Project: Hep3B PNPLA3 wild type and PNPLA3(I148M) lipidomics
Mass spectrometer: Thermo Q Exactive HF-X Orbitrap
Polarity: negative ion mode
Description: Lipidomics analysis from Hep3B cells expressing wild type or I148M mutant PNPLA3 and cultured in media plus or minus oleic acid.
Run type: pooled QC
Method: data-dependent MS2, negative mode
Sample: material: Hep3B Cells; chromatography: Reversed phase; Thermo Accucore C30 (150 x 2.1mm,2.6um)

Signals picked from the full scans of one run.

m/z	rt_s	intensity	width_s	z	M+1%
302.827	539	7.0e4	7	-	-
311.168	539	4.4e4	8	-	-
222.878	539	4.9e4	5	-	-
660.516	539	9.5e4	9	-	-
214.692	539	8.9e4	6	-	-
212.998	539	3.8e4	7	-	-
720.497	541	2.6e4	4	-	-
788.525	542	3.5e4	2	-	-
325.184	542	3.3e4	12	-	-
226.965	543	2.5e4	5	-	-
1066.652	543	3.2e4	3	-	-
661.520	543	1.7e4	1	-	-
735.581	543	3.5e4	10	-	-
815.604	543	2.0e4	1	-	-
1354.783	543	4.1e4	4	-	-
239.990	543	2.2e4	2	-	-
762.600	544	3.5e4	6	-	-
232.986	544	1.7e4	1	-	-
330.999	544	1.5e4	2	-	-
249.978	544	1.3e5	1	-	-
343.995	544	2.3e4	4	-	-
220.877	544	1.9e4	3	-	-
1355.785	544	3.1e4	4	-	-
233.930	544	2.9e4	2	-	-
339.199	544	1.7e4	2	-	-
209.154	545	1.9e4	2	-	-
842.555	545	2.3e4	4	-	-
239.128	545	1.6e4	2	-	-
769.502	546	3.1e4	10	-	-
704.467	546	2.0e4	1	-	-
294.952	547	1.4e4	2	-	-
304.914	547	3.8e4	4	-	-
302.832	547	3.3e4	3	-	-
446.905	547	2.3e4	4	-	-
219.983	548	2.9e4	4	-	-
870.522	548	4.5e4	3	-	-
807.504	548	3.9e4	7	-	-
302.826	548	3.4e4	3	-	-
825.538	548	1.8e4	3	-	-
219.878	549	3.2e4	5	-	-
384.935	549	3.8e4	12	-	-
806.498	549	8.0e4	8	-	-
760.492	549	5.7e4	7	-	-
484.999	550	2.8e4	4	-	-
220.877	550	1.9e4	2	-	-
869.519	550	9.3e4	6	-	-
299.919	550	2.8e4	3	-	-
770.574	550	4.4e4	6	-	-
858.473	551	3.7e4	4	-	-
725.641	551	3.3e4	10	-	-
214.683	551	6.8e4	4	-	-
249.978	551	1.2e5	1	-	-
725.507	552	5.3e4	3	-	-
329.047	552	4.3e4	9	-	-
304.914	552	2.6e4	2	-	-
662.476	552	1.3e5	10	1	49
214.691	552	6.2e4	5	-	-
230.986	553	5.7e4	15	-	-
790.485	553	7.0e4	10	-	-
704.466	553	6.6e4	6	-	-
229.007	553	5.8e4	7	-	-
239.059	553	5.4e4	9	-	-
793.629	553	4.6e4	2	-	-
214.687	554	1.2e5	12	-	-
769.571	554	5.6e4	16	-	-
302.830	554	8.6e4	5	-	-
722.535	555	4.5e4	9	-	-
722.460	555	4.4e4	9	-	-
701.584	556	4.8e4	19	-	-
378.918	557	4.6e4	10	-	-
725.642	558	4.2e4	3	-	-
810.529	559	1.2e5	8	-	-
294.982	559	4.6e4	20	-	-
293.176	559	4.5e4	5	-	-
687.535	559	5.2e4	2	-	-
384.935	559	3.7e4	5	-	-
310.931	559	7.2e4	4	-	-
898.560	560	1.1e5	8	-	-
316.947	560	6.3e4	14	-	-
747.510	560	4.3e4	2	-	-
811.532	560	5.9e4	8	-	-
311.168	560	4.2e4	7	-	-
804.518	560	4.7e4	4	-	-
899.563	561	5.8e4	8	-	-
748.474	561	4.4e4	3	-	-
817.505	561	3.7e4	2	-	-
884.487	561	4.0e4	5	-	-
384.935	561	3.3e4	3	-	-
1054.653	561	1.0e5	5	-	-
793.629	562	5.2e4	3	-	-
820.523	562	3.5e4	2	-	-
249.978	562	9.8e4	3	-	-
1055.657	563	5.5e4	6	-	-
725.641	563	4.1e4	6	-	-
229.007	563	4.0e4	8	-	-
329.047	564	4.8e4	10	-	-
239.059	564	4.8e4	12	-	-
831.502	564	3.1e4	2	-	-
884.487	564	4.2e4	2	-	-
941.570	565	4.8e4	7	-	-
223.028	565	4.2e4	8	-	-
230.986	565	4.1e4	6	-	-
293.176	566	3.0e4	3	-	-
763.502	566	5.2e4	8	-	-
804.520	567	9.0e4	5	-	-
302.827	567	7.5e4	6	-	-
949.506	567	6.1e4	4	-	-
850.551	567	9.8e4	12	-	-
229.007	567	5.5e4	4	-	-
837.548	567	5.9e4	10	-	-
214.684	568	1.0e5	8	-	-
940.566	568	7.8e4	6	-	-
816.501	568	1.0e5	11	-	-
214.690	568	9.3e4	3	-	-
751.522	568	8.2e4	16	-	-
836.544	568	9.0e4	11	-	-
299.919	568	4.3e4	7	-	-
725.642	569	3.4e4	4	-	-
378.918	569	3.9e4	2	-	-
754.508	569	3.7e4	6	-	-
742.547	570	6.3e4	7	-	-
817.504	570	5.9e4	13	-	-
738.509	570	5.3e4	4	-	-
796.521	571	4.7e4	4	-	-
249.978	571	9.3e4	3	-	-
686.532	571	4.5e4	2	-	-
311.168	571	3.6e4	6	-	-
801.538	572	3.8e4	4	-	-
884.487	572	5.7e4	5	-	-
910.502	573	3.4e4	1	-	-
219.984	573	2.4e4	3	-	-
325.184	574	4.2e4	5	-	-
777.537	574	4.0e4	4	-	-
230.986	574	3.9e4	4	-	-
293.176	574	3.8e4	4	-	-
302.824	575	6.3e4	4	-	-
680.466	575	6.0e4	4	-	-
706.467	575	4.3e4	4	-	-
774.571	577	5.3e4	9	-	-
834.536	577	4.0e4	2	-	-
294.982	577	3.5e4	2	-	-
214.691	577	8.2e4	5	-	-
828.479	577	5.5e4	8	-	-
804.530	577	7.1e4	5	1	57
378.918	577	3.0e4	5	-	-
869.519	577	5.3e4	3	-	-
721.550	578	9.7e4	7	1	54
751.522	578	4.8e4	6	-	-
250.145	578	8.2e4	11	-	-
329.046	578	4.5e4	12	-	-
733.502	579	8.4e4	2	-	-
565.406	579	6.6e4	7	-	-
712.483	580	8.4e4	6	-	-
874.560	582	1.1e5	16	1	68
725.640	583	4.8e4	2	-	-
910.503	583	4.7e4	3	-	-
302.824	583	6.4e4	3	-	-
228.994	585	1.0e5	22	-	-
375.052	585	7.2e4	8	-	-
229.007	585	4.6e4	4	-	-
835.524	585	1.2e5	5	-	-
224.999	585	8.8e4	14	-	-
1085.664	586	9.1e4	5	-	-
233.154	586	8.4e4	13	-	-
842.516	587	1.0e5	5	-	-
280.983	587	7.9e4	34	-	-
344.979	588	1.3e5	18	-	-
858.473	588	1.1e5	4	-	-
819.519	588	8.0e4	5	-	-
693.471	589	1.1e5	6	-	-
302.824	589	1.2e5	5	-	-
842.516	591	7.3e4	3	-	-
764.522	592	1.1e5	5	-	-
820.519	593	1.0e5	5	-	-
799.535	594	9.4e4	4	-	-
875.894	594	8.5e4	3	-	-
814.600	594	1.3e5	13	-	-
875.933	594	1.1e5	5	-	-
891.235	594	8.6e4	4	-	-
299.919	595	1.0e5	6	-	-
250.145	595	1.0e5	4	-	-
793.629	597	7.6e4	7	-	-
280.983	599	7.6e4	14	-	-
786.508	600	1.1e5	7	-	-
807.500	601	5.7e4	4	-	-
242.943	601	6.4e4	9	-	-
311.168	601	4.1e4	5	-	-
229.007	602	4.7e4	4	-	-
738.521	604	8.6e4	4	-	-
375.052	604	4.5e4	3	-	-
763.509	605	1.1e5	5	-	-
294.982	605	5.7e4	5	-	-
759.565	606	1.0e5	7	-	-
740.523	606	8.3e4	4	-	-
861.542	607	1.1e5	8	-	-
233.154	607	8.3e4	14	-	-
960.520	607	1.2e5	6	-	-
722.499	607	7.9e4	10	-	-
228.993	608	1.0e5	17	-	-
730.547	608	7.2e4	4	-	-
